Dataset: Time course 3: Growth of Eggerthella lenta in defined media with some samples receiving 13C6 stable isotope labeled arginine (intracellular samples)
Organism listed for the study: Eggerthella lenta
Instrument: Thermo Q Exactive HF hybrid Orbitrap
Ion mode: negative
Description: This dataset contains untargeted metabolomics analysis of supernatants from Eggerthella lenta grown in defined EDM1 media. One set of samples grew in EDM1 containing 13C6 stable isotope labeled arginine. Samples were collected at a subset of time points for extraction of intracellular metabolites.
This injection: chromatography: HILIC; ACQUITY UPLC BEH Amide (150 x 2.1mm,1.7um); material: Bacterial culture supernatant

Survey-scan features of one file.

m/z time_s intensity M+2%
326.0367 64 3.1e4 -
162.9824 64 3.0e4 -
118.0299 64 2.7e4 -
233.1548 64 2.3e4 -
271.9216 64 1.9e4 -
100.9462 64 1.7e4 -
249.9427 64 1.7e4 -
74.0248 64 1.3e4 -
117.0557 64 4.3e4 -
231.8693 64 3.5e4 -
221.9030 64 3.4e4 -
128.0717 64 3.0e4 -
103.0401 64 2.5e4 -
182.9887 64 1.8e4 -
118.9925 64 1.6e4 -
91.0195 65 5.4e4 -
267.8482 66 6.9e4 -
212.1332 66 6.5e4 -
221.8425 66 5.1e4 -
212.0846 66 3.6e4 -
258.0808 66 3.5e4 -
141.0306 66 3.2e4 -
317.8305 66 2.9e4 -
136.0404 66 1.8e4 -
177.9032 66 1.6e4 -
149.9369 67 6.0e4 -
402.2616 67 5.7e4 -
335.8915 67 2.6e4 -
122.0248 67 2.6e4 -
127.0150 67 1.8e4 -
212.0907 67 1.5e4 -
260.9165 67 1.2e4 -
115.0401 67 5.3e4 -
184.8909 67 4.0e4 -
352.8535 67 1.8e4 -
288.9116 67 1.7e4 -
85.0044 67 1.6e4 -
63.9624 67 1.6e4 -
228.1607 68 8.2e4 -
217.8658 68 7.8e4 -
